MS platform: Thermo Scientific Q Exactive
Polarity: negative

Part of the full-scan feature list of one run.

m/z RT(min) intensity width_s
84.009 5.69 4.3e4 10
373.187 5.69 4.2e4 6
495.281 5.69 4.2e4 6
307.078 5.69 3.9e4 4
403.264 5.69 3.9e4 5
329.161 5.69 3.8e4 2
165.041 5.69 3.7e4 9
180.041 5.69 3.7e4 3
377.182 5.69 3.6e4 3
493.265 5.69 3.6e4 3
291.145 5.69 3.5e4 6
184.098 5.69 3.4e4 6
431.228 5.69 3.3e4 4
177.092 5.69 3.2e4 6
459.260 5.69 3.2e4 4
185.093 5.69 3.2e4 3
435.259 5.69 3.1e4 7
379.234 5.69 3.1e4 4
359.171 5.69 3.0e4 3
105.955 5.70 2.4e5 8
150.002 5.70 1.5e5 22
88.040 5.70 1.4e5 8
123.057 5.70 1.2e5 9
204.968 5.70 7.3e4 4
243.124 5.70 6.2e4 7
136.040 5.70 5.7e4 8
108.046 5.70 5.4e4 9
183.066 5.70 4.9e4 9
71.014 5.70 4.7e4 6
152.047 5.70 4.6e4 6
474.883 5.70 4.4e4 7
139.051 5.70 4.4e4 4
161.082 5.70 4.2e4 7
417.212 5.70 4.1e4 5
175.061 5.70 4.1e4 6
303.181 5.70 3.7e4 2
389.218 5.70 3.3e4 3
191.092 5.70 3.1e4 5
257.139 5.70 3.0e4 5
94.972 5.71 1.0e5 11
159.066 5.71 8.6e4 9
284.267 5.71 4.9e4 8
183.005 5.71 4.3e4 6
86.025 5.71 3.4e4 5
140.036 5.71 3.2e4 4
281.108 5.72 1.7e5 3
186.104 5.72 1.6e5 11
243.010 5.72 1.5e5 10
179.918 5.72 1.3e5 6
112.041 5.72 8.6e4 10
96.970 5.72 6.9e4 9
152.035 5.72 5.0e4 8
122.061 5.72 5.0e4 7
144.045 5.72 4.8e4 6
96.960 5.72 4.7e4 8
173.082 5.72 4.5e4 7
90.028 5.72 3.9e4 9
117.075 5.72 3.6e4 6
110.036 5.72 3.5e4 8
281.249 5.72 3.5e4 5
187.061 5.72 3.1e4 5
136.991 5.72 3.0e4 4
120.035 5.73 3.0e5 13
130.061 5.73 1.9e5 31
116.935 5.73 1.7e5 6
173.956 5.73 1.3e5 5
109.041 5.73 1.1e5 10
82.041 5.73 8.1e4 8
202.029 5.73 7.5e4 10
215.838 5.73 7.5e4 4
278.929 5.73 6.8e4 4
181.917 5.73 5.9e4 6
376.906 5.73 5.9e4 5
122.035 5.73 4.4e4 8
199.134 5.73 4.1e4 8
118.030 5.73 3.9e4 5
168.030 5.73 3.3e4 6
236.879 5.73 3.3e4 4
148.907 5.74 2.0e5 3
95.025 5.74 9.4e4 8
137.025 5.74 8.6e4 7
219.002 5.74 8.4e4 4
128.045 5.74 8.3e4 11
84.028 5.74 7.0e4 5
82.030 5.74 5.4e4 8
213.015 5.74 4.2e4 6
150.921 5.74 3.9e4 2
238.877 5.74 3.2e4 2
206.942 5.74 3.2e4 8
164.035 5.74 3.1e4 6
171.958 5.75 3.4e5 5
155.874 5.75 3.2e5 2
145.051 5.75 2.2e5 6
165.038 5.75 2.1e5 4
94.981 5.75 2.1e5 7
174.992 5.75 1.8e5 8
116.929 5.75 1.5e5 3
74.024 5.75 1.3e5 5
160.935 5.75 9.0e4 2
195.051 5.75 9.0e4 3
138.860 5.75 7.7e4 2
224.803 5.75 7.6e4 2
72.009 5.75 5.9e4 5
245.043 5.75 5.7e4 6
103.025 5.75 4.4e4 5
159.869 5.75 3.6e4 2
245.845 5.75 3.4e4 2
143.035 5.75 3.1e4 6
111.009 5.75 3.0e4 6
162.940 5.76 3.0e5 3
158.939 5.76 2.2e5 5
156.912 5.76 2.2e5 5
119.976 5.76 1.9e5 3
164.042 5.76 1.0e5 4
157.123 5.76 9.5e4 13
251.071 5.76 9.2e4 6
116.035 5.76 6.7e4 6
93.035 5.76 5.4e4 8
360.932 5.76 4.7e4 2
102.056 5.76 4.0e4 8
219.087 5.76 3.7e4 6
158.082 5.76 3.3e4 8
311.169 5.77 1.8e5 2
363.203 5.77 1.6e5 2
418.974 5.77 1.4e5 2
325.184 5.77 1.3e5 8
241.108 5.77 9.0e4 2
215.092 5.77 7.0e4 8
120.017 5.77 5.5e4 3
213.077 5.77 4.9e4 6
180.038 5.77 3.9e4 3
442.993 5.78 1.8e5 2
278.986 5.78 1.6e5 2
265.075 5.78 1.6e5 2
201.057 5.78 1.5e5 2
180.957 5.78 1.5e5 4
142.996 5.78 1.5e5 3
190.015 5.78 9.3e4 3
519.348 5.78 6.9e4 3
731.012 5.79 3.4e5 3
390.001 5.79 2.3e5 2
120.038 5.79 2.1e5 64
225.994 5.79 1.8e5 2
463.012 5.79 1.7e5 4
328.984 5.79 1.5e5 3
545.015 5.79 1.4e5 6
307.997 5.79 1.2e5 4
122.023 5.79 1.0e5 13
895.016 5.79 9.6e4 2
138.988 5.80 2.3e5 4
813.015 5.80 1.9e5 4
155.032 5.80 9.8e4 3
365.031 5.81 2.6e5 4
203.032 5.81 2.4e5 6
469.350 5.81 2.4e5 3
447.034 5.81 1.9e5 2
140.749 5.81 1.6e5 17
140.008 5.81 1.4e5 4
551.441 5.81 1.1e5 3
675.039 5.82 2.8e5 2
282.976 5.82 1.9e5 4
171.027 5.82 6.2e4 3
554.040 5.83 2.7e5 7
727.520 5.83 2.3e5 6
140.009 5.83 2.0e5 4
632.528 5.83 1.9e5 4
305.855 5.83 1.9e5 3
714.427 5.83 7.6e4 8
550.620 5.84 3.2e5 4
880.548 5.84 2.7e5 2
645.518 5.84 2.6e5 4
82.003 5.84 2.3e5 4
691.187 5.84 1.9e5 10
157.012 5.84 1.8e5 8
85.595 5.84 6.1e4 9
362.982 5.85 3.3e5 10
537.016 5.85 3.0e5 10
280.978 5.85 3.0e5 8
140.856 5.85 3.0e5 6
809.523 5.85 2.4e5 5
210.000 5.85 2.2e5 5
633.545 5.85 2.0e5 8
374.006 5.85 1.7e5 3
526.988 5.85 8.2e4 4
973.025 5.85 2.4e5 6
444.985 5.85 1.8e5 6
387.785 5.85 9.3e4 12
563.013 5.85 9.2e4 6
197.043 5.85 6.3e4 7
140.857 5.86 3.3e5 7
304.969 5.86 1.8e5 6
619.019 5.86 1.5e5 13
304.945 5.86 8.0e4 8
472.037 5.87 3.2e5 11
292.003 5.87 7.7e4 4
962.550 5.87 6.2e4 6
551.446 5.88 3.6e5 8
963.052 5.88 2.5e5 5
851.027 5.88 1.7e5 3
973.527 5.88 1.4e5 9
632.523 5.88 9.6e4 8
891.525 5.89 2.4e5 11
932.526 5.90 2.4e5 7
304.963 5.90 1.4e5 7
141.286 5.90 1.1e5 6
305.082 5.90 7.9e4 10
225.027 5.91 3.2e5 11
577.549 5.91 7.3e4 10
82.003 5.92 2.5e5 6
921.047 5.93 3.5e5 10
932.025 5.93 3.3e5 4
897.499 5.93 3.0e5 15
346.019 5.93 2.8e5 12
550.616 5.93 2.6e5 8
143.071 5.93 2.1e5 10
82.003 5.93 1.5e5 10
604.516 5.93 1.4e5 4
137.991 5.93 1.4e5 5
141.285 5.93 1.2e5 18
197.043 5.94 1.3e5 3
701.022 5.94 1.2e5 3
553.011 5.95 2.8e5 10
591.024 5.95 2.4e5 3
545.015 5.95 1.8e5 6
292.003 5.95 7.5e4 7
198.975 5.96 2.4e5 13
635.015 5.96 2.3e5 2
692.072 5.96 1.3e5 6
551.451 5.96 1.0e5 4
604.014 5.97 3.1e5 6
223.916 5.97 1.2e5 5
201.057 5.98 3.2e5 14
469.358 5.98 2.1e5 5
304.964 5.98 4.9e4 8
97.028 5.98 4.8e4 3
528.066 5.99 3.1e5 16
463.012 5.99 2.8e5 14
365.063 5.99 1.4e5 2
140.009 5.99 1.1e5 3
171.027 5.99 1.1e5 7
140.857 5.99 2.4e5 8
82.003 5.99 2.1e5 3
780.000 5.99 2.0e5 6
428.022 5.99 1.9e5 6
130.060 6.00 2.4e5 3
95.025 6.01 5.8e4 3
139.748 6.01 5.5e4 3
128.045 6.01 5.3e4 3
112.999 6.01 3.6e4 4
390.001 6.02 3.1e5 10
697.997 6.02 2.3e5 6
615.995 6.02 2.2e5 7
85.999 6.02 2.2e5 4
610.069 6.02 1.9e5 3
137.991 6.02 1.3e5 6
657.497 6.02 1.1e5 3
142.966 6.02 1.1e5 8
273.053 6.02 1.1e5 4
563.012 6.02 9.2e4 3
226.081 6.02 5.6e4 4
780.501 6.02 4.1e4 4
529.069 6.02 3.9e4 6
138.988 6.03 3.2e5 32
283.028 6.03 2.7e5 12
210.000 6.03 2.0e5 5
365.031 6.03 2.0e5 8
519.347 6.03 1.3e5 6
122.022 6.03 1.3e5 10
649.009 6.03 1.3e5 5
533.991 6.03 1.2e5 6
131.072 6.03 7.9e4 3
116.072 6.04 3.1e5 18
447.035 6.04 1.4e5 12
251.071 6.04 1.1e5 7
627.018 6.04 1.1e5 16
731.012 6.04 1.0e5 7
211.059 6.04 8.6e4 4
986.010 6.04 4.9e4 3
554.006 6.04 4.5e4 8
245.043 6.05 3.0e5 6
118.092 6.05 3.3e4 20
138.020 6.06 1.1e5 8
182.955 6.06 9.0e4 5
709.978 6.06 9.0e4 3
72.009 6.06 8.9e4 6
926.964 6.06 8.2e4 2
197.049 6.07 1.3e5 3
97.026 6.07 8.3e4 3
199.009 6.07 7.1e4 7
126.905 6.08 2.8e5 5
346.260 6.08 9.2e4 5
74.024 6.09 3.4e5 5
142.303 6.09 5.3e4 7
307.998 6.10 3.0e5 8
328.984 6.10 2.5e5 21
791.980 6.10 1.3e5 4
447.067 6.10 9.4e4 3
619.019 6.10 7.0e4 3
225.994 6.11 3.1e5 11
381.009 6.11 3.1e5 21
417.322 6.11 2.4e5 86
533.992 6.11 1.3e5 3
128.045 6.11 1.0e5 51
283.060 6.11 8.1e4 7
566.042 6.11 7.8e4 3
285.026 6.11 6.7e4 9
390.294 6.12 1.1e5 14
197.049 6.12 1.0e5 5
648.046 6.12 7.1e4 4
627.976 6.12 6.9e4 6
680.957 6.12 6.1e4 9
137.036 6.12 5.9e4 3
181.035 6.12 5.8e4 4
235.974 6.12 5.3e4 3
109.030 6.12 4.3e4 7
84.009 6.12 3.3e4 4
320.034 6.13 2.0e5 5
472.003 6.13 1.3e5 8
484.040 6.13 1.2e5 5
99.047 6.13 7.7e4 27
137.028 6.13 7.0e4 6
140.750 6.13 5.8e4 3
239.060 6.13 5.6e4 12
265.075 6.14 2.5e5 8
402.037 6.14 2.0e5 6
99.045 6.14 1.6e5 7
238.031 6.14 1.5e5 8
437.239 6.14 1.3e5 5
120.017 6.14 1.0e5 6
361.187 6.14 8.4e4 6
460.330 6.14 8.2e4 10
241.108 6.14 7.7e4 7
417.213 6.14 6.3e4 6
194.988 6.14 6.1e4 4
267.090 6.14 6.0e4 5
395.192 6.14 5.4e4 5
364.206 6.14 4.8e4 5
403.233 6.14 4.6e4 4
319.140 6.14 4.2e4 8
461.239 6.14 4.2e4 4
535.290 6.14 3.4e4 3
379.197 6.15 1.9e5 7
163.024 6.15 1.5e5 4
259.091 6.15 1.4e5 3
391.197 6.15 1.0e5 5
150.056 6.15 9.4e4 9
111.045 6.15 9.4e4 5
180.038 6.15 8.7e4 7
352.213 6.15 7.3e4 11
165.028 6.15 7.2e4 5
316.979 6.15 6.8e4 3
301.166 6.15 6.6e4 4
415.234 6.15 6.1e4 5
431.228 6.15 5.9e4 5
762.960 6.15 5.7e4 5
451.255 6.15 5.6e4 4
435.223 6.15 5.3e4 7
403.264 6.15 4.8e4 4
511.276 6.15 4.7e4 5
359.208 6.15 4.3e4 5
361.223 6.15 4.1e4 3
398.982 6.15 3.9e4 9
113.061 6.15 3.0e5 9
97.066 6.15 1.9e5 6
305.160 6.15 1.4e5 6
419.228 6.15 1.1e5 6
137.061 6.15 8.4e4 9
449.239 6.15 8.3e4 4
335.171 6.15 7.4e4 6
215.065 6.15 6.9e4 2
393.213 6.15 6.7e4 5
275.150 6.15 5.1e4 9
387.202 6.15 5.0e4 5
614.986 6.15 4.3e4 8
359.171 6.15 4.2e4 7
261.134 6.15 4.1e4 5
409.208 6.15 4.0e4 2
315.145 6.15 3.9e4 6
155.071 6.16 2.9e5 11
363.203 6.16 1.8e5 8
164.039 6.16 1.4e5 16
333.155 6.16 1.4e5 4
135.046 6.16 1.2e5 7
321.155 6.16 1.1e5 7
405.213 6.16 9.2e4 4
317.160 6.16 9.2e4 7
375.202 6.16 8.8e4 5
95.050 6.16 7.8e4 7
495.281 6.16 7.7e4 3
421.244 6.16 7.6e4 6
477.270 6.16 7.2e4 5
331.176 6.16 6.9e4 3
377.218 6.16 5.8e4 3
345.192 6.16 5.4e4 3
389.218 6.16 5.0e4 5
92.034 6.16 5.0e4 42
249.016 6.16 4.9e4 2
118.010 6.16 4.1e4 6
110.036 6.16 4.0e4 9
545.972 6.16 3.9e4 5
